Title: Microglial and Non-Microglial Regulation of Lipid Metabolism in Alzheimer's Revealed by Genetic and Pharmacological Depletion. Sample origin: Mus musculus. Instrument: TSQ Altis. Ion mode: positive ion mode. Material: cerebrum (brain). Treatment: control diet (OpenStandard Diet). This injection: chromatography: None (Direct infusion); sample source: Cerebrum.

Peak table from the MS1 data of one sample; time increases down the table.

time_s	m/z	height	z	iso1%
761	622.7	1.0e5	-	-
761	943.8	8.8e4	-	-
761	959.6	8.1e4	-	-
761	978.5	7.8e4	-	-
761	514.6	7.3e4	-	-
762	641.6	1.3e5	-	-
762	687.2	1.2e5	-	-
762	720.4	1.2e5	-	-
762	621.2	1.1e5	-	-
762	886.2	1.0e5	-	-
762	562.3	9.8e4	-	-
762	523.1	9.8e4	-	-
762	988.9	8.8e4	-	-
762	556.3	8.6e4	-	-
763	669.3	1.7e5	-	-
763	851.2	1.4e5	-	-
763	926.3	1.2e5	-	-
763	579.0	1.2e5	-	-
763	994.3	1.1e5	-	-
763	648.9	1.1e5	-	-
763	715.8	9.5e4	-	-
763	656.1	8.0e4	-	-
763	975.1	7.7e4	-	-
764	692.0	2.4e5	-	-
764	632.0	1.2e5	-	-
764	567.7	1.2e5	-	-
764	608.9	1.2e5	-	-
764	970.8	1.1e5	1	77
764	890.1	1.0e5	-	-
764	570.8	9.2e4	-	-
764	581.7	9.0e4	-	-
764	568.6	8.9e4	-	-
764	625.7	8.4e4	-	-
765	508.4	1.8e5	1	51
765	908.9	8.1e4	-	-
765	512.6	7.1e4	-	-
766	865.7	1.4e5	-	-
766	552.8	1.3e5	-	-
767	894.6	1.4e5	-	-
767	879.5	1.3e5	-	-
767	553.7	1.2e5	-	-
767	582.7	1.2e5	-	-
767	873.9	1.2e5	-	-
767	544.8	1.1e5	-	-
767	978.1	8.5e4	-	-
767	992.1	8.2e4	-	-
768	678.3	1.3e5	-	-
768	629.7	1.1e5	-	-
768	941.4	1.0e5	-	-
768	650.9	1.0e5	-	-
768	560.5	9.8e4	-	-
768	884.1	8.3e4	-	-
769	824.1	1.9e5	-	-
769	868.3	1.2e5	-	-
769	973.5	1.1e5	-	-
769	610.1	9.3e4	-	-
769	966.9	9.0e4	-	-
769	933.6	8.5e4	-	-
769	999.4	7.4e4	-	-
769	959.1	6.1e4	-	-
770	828.7	2.3e5	-	-
770	555.4	8.9e4	-	-
770	928.8	8.7e4	-	-
771	638.9	1.4e5	-	-
771	705.8	1.1e5	-	-
771	664.2	1.1e5	-	-
771	659.8	1.0e5	-	-
772	968.7	1.1e5	-	-
772	886.0	8.9e4	-	-
773	595.7	1.9e5	-	-
773	616.4	1.1e5	-	-
773	636.1	8.8e4	-	-
774	631.0	1.3e5	-	-
774	906.0	1.1e5	-	-
774	648.7	1.1e5	-	-
774	575.6	1.0e5	-	-
775	931.0	1.2e5	-	-
775	888.1	9.8e4	-	-
775	607.3	8.2e4	-	-
777	557.8	8.6e4	-	-
